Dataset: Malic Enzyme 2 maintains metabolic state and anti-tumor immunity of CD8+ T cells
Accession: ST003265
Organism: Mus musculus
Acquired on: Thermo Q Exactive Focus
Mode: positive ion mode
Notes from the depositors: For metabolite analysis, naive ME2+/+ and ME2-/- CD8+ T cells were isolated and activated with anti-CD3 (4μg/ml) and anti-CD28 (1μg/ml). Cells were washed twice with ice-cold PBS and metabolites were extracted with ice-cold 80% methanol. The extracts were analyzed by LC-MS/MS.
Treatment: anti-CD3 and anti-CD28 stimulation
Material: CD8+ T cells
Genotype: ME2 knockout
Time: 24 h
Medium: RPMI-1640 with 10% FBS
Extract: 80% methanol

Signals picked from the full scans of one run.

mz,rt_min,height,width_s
906.911,16.28,5.4e5,12
837.457,16.28,4.8e5,13
202.921,16.28,4.2e5,93
991.355,16.28,3.5e5,8
910.992,16.28,2.0e5,14
908.660,16.28,1.9e5,16
842.607,16.28,1.8e5,14
127.123,16.30,1.2e6,73
989.266,16.30,3.7e5,12
839.148,16.30,3.7e5,9
907.413,16.30,3.4e5,9
837.226,16.30,3.3e5,8
991.265,16.30,3.2e5,12
159.016,16.30,3.1e5,304
839.226,16.30,2.8e5,13
777.640,16.30,2.7e5,11
777.855,16.30,2.4e5,5
995.444,16.30,2.2e5,7
779.353,16.30,2.2e5,16
989.905,16.30,2.1e5,12
777.424,16.30,2.0e5,16
198.905,16.30,1.9e5,91
909.327,16.30,1.8e5,18
842.530,16.30,1.8e5,5
841.071,16.30,1.8e5,6
908.575,16.30,1.7e5,18
842.376,16.30,1.6e5,6
912.490,16.30,1.5e5,11
840.531,16.30,1.3e5,11
912.239,16.30,1.2e5,16
914.323,16.30,1.1e5,6
906.994,16.32,7.5e5,11
839.071,16.32,5.7e5,6
907.078,16.32,5.7e5,15
837.380,16.32,4.0e5,16
218.984,16.32,3.9e5,109
838.994,16.32,3.4e5,10
840.762,16.32,3.2e5,5
839.380,16.32,3.1e5,5
908.742,16.32,3.1e5,10
989.723,16.32,3.0e5,16
991.629,16.32,2.9e5,7
989.813,16.32,2.6e5,9
909.077,16.32,2.5e5,7
989.084,16.32,2.4e5,11
995.352,16.32,2.3e5,16
146.980,16.32,1.9e5,82
912.408,16.32,1.8e5,8
780.636,16.32,1.8e5,6
995.170,16.32,1.8e5,15
186.058,16.32,1.7e5,176
840.993,16.32,1.6e5,12
997.260,16.32,1.5e5,5
141.998,16.32,1.1e5,219
838.917,16.33,3.3e5,12
908.994,16.33,2.8e5,15
993.445,16.33,2.8e5,6
777.568,16.33,2.3e5,15
839.456,16.33,2.2e5,6
842.453,16.33,2.2e5,10
842.222,16.33,2.1e5,9
993.173,16.33,1.9e5,12
910.574,16.33,1.7e5,16
780.852,16.33,1.6e5,5
910.157,16.33,1.4e5,11
780.780,16.33,1.3e5,7
989.539,16.35,4.8e5,8
989.357,16.35,4.5e5,8
989.631,16.35,4.3e5,10
991.538,16.35,3.3e5,7
989.174,16.35,3.0e5,11
777.782,16.35,2.3e5,9
112.978,16.35,2.1e5,119
777.711,16.35,1.9e5,13
991.082,16.35,1.6e5,4
995.534,16.35,1.5e5,13
324.928,16.35,1.2e5,76
275.208,16.36,5.9e5,37
989.448,16.36,5.3e5,8
199.039,16.36,5.0e5,264
837.303,16.36,4.9e5,8
906.828,16.36,3.2e5,14
837.688,16.36,2.9e5,10
838.840,16.36,2.9e5,10
837.149,16.36,2.7e5,10
840.839,16.36,2.3e5,14
779.281,16.36,2.2e5,11
837.766,16.36,2.0e5,11
906.744,16.36,2.0e5,16
991.173,16.36,1.8e5,14
139.018,16.36,1.7e5,106
185.021,16.36,1.5e5,195
841.914,16.36,1.5e5,8
837.072,16.36,1.4e5,17
129.139,16.36,1.2e5,58
84.081,16.38,1.3e6,76
837.535,16.38,4.0e5,11
993.354,16.38,3.2e5,7
96.957,16.38,2.6e5,133
840.608,16.38,2.4e5,9
993.536,16.38,2.2e5,16
991.720,16.38,2.0e5,13
223.045,16.38,1.9e5,9
220.925,16.38,1.7e5,211
989.994,16.38,1.7e5,10
912.740,16.38,1.7e5,16
914.154,16.38,1.3e5,8
72.081,16.39,2.3e6,137
158.165,16.39,1.9e6,133
991.447,16.39,3.7e5,15
837.611,16.39,3.2e5,12
840.685,16.39,2.8e5,6
154.005,16.39,2.1e5,133
772.274,16.39,1.6e5,111
914.405,16.39,1.4e5,5
779.139,16.39,1.2e5,11
128.126,16.39,1.2e5,74
910.658,16.41,3.5e5,12
910.742,16.41,2.4e5,15
840.763,16.41,1.4e5,5
627.201,16.42,9.9e5,6
649.183,16.42,1.4e5,5
242.907,16.42,1.3e5,89
280.909,16.42,1.1e5,90
133.133,16.44,1.7e6,17
908.827,16.44,3.2e5,17
839.303,16.44,2.6e5,14
217.950,16.44,1.6e5,93
834.919,16.45,1.1e5,8
116.986,16.47,7.2e5,401
909.411,16.47,1.6e5,10
847.293,16.47,1.2e5,90
777.854,16.47,1.1e5,9
97.991,16.48,4.9e5,197
195.968,16.48,3.8e5,102
146.165,16.50,7.6e5,215
89.107,16.50,6.8e5,273
177.958,16.50,2.7e5,93
166.054,16.50,1.4e5,244
118.086,16.51,8.8e5,602
187.945,16.51,2.9e5,317
198.044,16.51,1.7e5,273
139.998,16.51,1.2e5,106
904.244,16.53,1.2e5,10
834.996,16.54,2.7e5,6
241.049,16.54,1.5e5,126
103.123,16.54,1.2e5,106
143.995,16.56,3.5e5,290
73.084,16.56,1.3e5,105
218.934,16.57,1.9e5,96
236.945,16.62,2.0e5,96
908.826,16.64,1.4e5,6
233.124,16.64,1.3e5,19
991.448,16.64,1.1e5,7
297.022,16.65,1.6e5,40
359.124,16.67,2.1e5,102
237.979,16.68,2.3e5,105
364.203,16.68,1.6e5,6
240.990,16.68,1.6e5,94
176.924,16.68,1.2e5,82
986.448,16.74,1.1e5,9
166.052,16.80,2.3e5,261
904.661,16.80,1.9e5,8
904.412,16.80,1.5e5,6
986.722,16.80,1.4e5,7
398.213,16.82,1.9e5,22
904.495,16.82,1.8e5,5
112.087,16.83,1.5e5,26
986.901,16.83,1.2e5,10
157.017,16.88,1.1e5,151
170.092,16.89,1.9e5,112
162.005,16.89,1.8e5,295
952.745,16.89,1.3e5,5
116.071,16.91,2.1e6,4
165.051,16.91,1.6e6,308
952.857,16.91,1.4e5,5
857.470,16.92,2.5e5,5
952.522,16.92,2.1e5,8
834.842,16.92,1.2e5,8
857.570,16.94,1.9e5,5
954.966,16.94,1.3e5,9
857.269,16.95,1.5e5,5
188.176,16.98,1.4e6,28
115.087,16.98,1.2e6,19
155.079,16.98,4.4e5,16
217.053,16.98,1.3e5,11
177.061,17.00,4.9e5,14
70.065,17.00,4.5e5,20
116.071,17.17,2.3e6,14
222.914,17.17,1.4e5,45
142.134,17.18,7.9e5,60
203.150,17.29,1.2e6,15
263.038,17.33,1.8e5,29
140.004,17.38,2.6e5,4
239.001,17.41,1.0e6,26
281.048,17.41,7.7e5,33
161.024,17.44,4.0e5,26
254.975,17.44,1.9e5,21
297.022,17.44,1.6e5,21
171.149,17.53,1.3e6,131
237.945,17.53,1.3e5,294
175.127,17.55,1.7e5,9
339.042,17.55,1.2e5,15
175.114,17.56,5.6e5,6
254.092,17.56,1.5e5,14
157.108,17.58,3.6e5,19
175.113,17.58,2.2e5,9
175.150,17.58,2.1e5,16
317.060,17.58,2.0e5,15
259.075,17.58,1.9e5,12
175.110,17.58,1.7e5,5
175.129,17.58,1.2e5,18
197.101,17.59,1.6e6,15
176.116,17.59,1.1e6,19
219.083,17.59,9.1e5,15
273.087,17.59,1.6e5,12
108.081,17.59,1.2e5,138
179.090,17.61,2.6e5,15
295.069,17.61,1.4e5,12
253.058,17.61,1.2e5,9
158.092,17.62,8.6e5,23
130.098,17.62,5.7e5,20
175.087,17.64,1.9e5,19
112.087,17.64,1.5e5,20
169.095,17.65,2.7e5,16
175.115,17.67,5.9e5,6
338.163,17.67,1.6e5,257
147.113,17.68,1.9e6,16
130.086,17.68,7.8e5,18
191.077,17.68,2.6e5,17
245.081,17.70,1.2e5,16
217.107,17.71,4.2e5,128
175.122,17.73,8.2e5,5
167.048,17.79,2.7e5,288
175.114,17.81,3.0e5,17
176.125,17.82,1.3e5,13
175.124,17.85,2.6e5,11
189.135,17.96,2.1e5,13
773.275,18.14,1.2e5,154
189.160,18.25,5.0e5,26
297.991,18.25,1.5e5,273
238.964,18.28,1.2e5,234
258.663,18.32,1.9e5,20
161.129,18.35,1.2e6,10
144.102,18.38,4.2e5,10
72.081,18.41,2.0e6,73
260.197,18.41,5.5e5,11
243.158,18.49,2.2e5,9
214.647,18.49,1.3e5,15
149.023,18.51,2.0e6,194
218.186,18.52,1.6e5,185
282.973,18.55,2.3e5,186
198.971,18.55,1.5e5,406
134.997,18.57,1.6e5,344
179.128,18.70,8.9e5,14
217.107,18.72,4.2e5,48
149.023,18.76,2.1e6,15
142.035,18.76,1.6e6,209
297.022,18.84,2.3e5,312
217.107,18.89,3.8e5,10
119.118,18.89,2.2e5,40
183.061,18.89,2.1e5,279
149.023,18.96,2.0e6,7
217.107,18.98,4.4e5,5
275.935,18.99,1.6e5,158
98.071,19.02,1.3e5,6
98.975,19.07,2.2e6,35
259.957,19.07,4.0e5,213
303.965,19.08,1.2e5,147
217.107,19.18,4.0e5,15
185.128,19.21,2.0e5,14
175.144,19.22,1.4e5,39
301.968,19.24,7.2e5,222
369.250,19.25,4.6e5,17
163.039,19.27,1.6e6,155
149.023,19.33,2.2e6,29
217.107,19.33,3.9e5,6
257.924,19.33,1.5e5,164
200.932,19.37,4.3e5,237
217.107,19.39,4.0e5,5
217.107,19.46,3.9e5,4
611.185,19.48,1.6e5,25
98.975,19.50,2.1e6,5
178.951,19.51,7.4e5,236
124.024,19.51,5.2e5,345
144.033,19.51,2.7e5,311
143.036,19.51,2.4e5,301
278.952,19.51,1.7e5,154
321.913,19.51,1.6e5,101
176.023,19.53,5.4e5,398
98.975,19.54,2.0e6,5
149.023,19.60,2.3e6,8
142.035,19.62,1.7e6,138
195.977,19.62,7.9e5,244
163.039,19.71,1.9e6,24
217.107,19.76,4.4e5,17
163.039,19.79,2.1e6,5
217.107,19.88,4.3e5,8
149.023,19.89,2.3e6,7
98.975,19.89,2.0e6,14
201.026,19.89,2.2e5,346
217.107,19.94,4.2e5,7
98.071,20.00,2.1e5,4
74.097,20.06,1.1e6,27
217.107,20.08,4.6e5,5
160.046,20.14,3.1e5,315
88.076,20.17,1.3e6,37
217.107,20.17,4.2e5,9
98.975,20.18,2.1e6,22
184.046,20.21,9.6e5,264
161.024,20.24,1.4e6,80
98.071,20.30,3.7e5,7
98.975,20.44,1.9e6,6
98.975,20.50,2.0e6,4
135.102,20.52,1.4e5,332
114.091,20.53,1.3e6,231
217.107,20.53,4.5e5,18
88.076,20.55,1.4e6,18
161.024,20.56,1.9e6,18
98.071,20.56,2.7e5,11
185.046,20.59,1.4e5,187
98.975,20.61,2.0e6,25
218.034,20.64,6.3e5,370
186.043,20.65,1.6e5,208
217.107,20.70,4.4e5,8
202.056,20.75,4.1e5,281
217.107,20.79,4.5e5,7
196.918,20.90,3.1e5,349
73.076,20.90,1.9e5,6
343.145,20.93,1.3e6,28
217.107,20.97,4.4e5,9
685.283,20.97,3.6e5,27
98.975,21.04,1.8e6,11
177.007,21.04,1.5e6,354
686.286,21.04,1.3e5,23
114.091,21.05,1.4e6,42
217.107,21.05,4.9e5,37
98.071,21.07,4.8e5,8
179.040,21.07,1.5e5,148
158.997,21.08,8.7e5,389
115.039,21.11,1.1e5,5
221.033,21.16,1.4e5,215
98.975,21.17,1.7e6,18
195.018,21.19,2.9e5,307
161.029,21.22,2.6e5,153
219.000,21.25,1.3e5,308
237.028,21.41,2.2e5,295
217.107,21.63,4.4e5,7
88.076,21.64,1.4e6,110
219.018,21.64,4.2e5,297
119.086,21.69,1.8e6,77
146.918,21.69,1.3e5,231
98.975,21.74,1.5e6,17
236.074,21.74,1.9e5,220
73.076,21.74,1.5e5,6
119.086,21.78,1.8e6,5
237.010,21.78,4.4e5,394
217.107,21.84,4.9e5,25
158.013,21.89,2.2e6,9
119.086,21.92,1.9e6,21
158.013,22.07,2.1e6,180
73.076,22.13,1.7e5,6
89.071,22.21,8.1e5,384
254.975,22.24,3.9e5,407
119.086,22.28,1.9e6,15
217.107,22.31,4.6e5,29
161.029,22.33,1.6e5,11
88.076,22.47,1.5e6,5
115.039,22.48,1.1e5,11
327.008,22.50,2.4e5,426
263.038,22.54,2.7e5,410
245.175,22.54,2.5e5,481
161.029,22.57,1.6e5,22
282.048,22.68,1.7e5,251
220.991,22.68,1.5e5,249
217.107,22.73,4.9e5,15
136.076,22.80,1.2e5,147
173.081,22.89,1.5e5,455
217.107,22.94,4.6e5,5
136.112,23.01,2.1e5,266
217.107,23.03,4.6e5,13
98.071,23.05,8.7e5,16
100.063,23.05,1.2e5,6
72.068,23.05,1.2e5,6
73.076,23.06,2.1e5,17
464.143,23.12,1.3e5,246
217.107,23.24,5.0e5,5
161.029,23.24,1.2e5,8
217.107,23.30,4.7e5,5
217.107,23.38,4.1e5,5
161.029,23.38,1.2e5,14
217.107,23.50,4.7e5,8
446.120,23.52,1.2e5,209
215.093,23.53,1.9e5,261
445.120,23.64,3.4e5,273
115.039,23.65,1.2e5,8
179.070,23.67,2.6e5,271
283.045,23.72,1.3e5,260
161.029,23.73,1.2e5,15
171.102,23.84,1.4e5,376
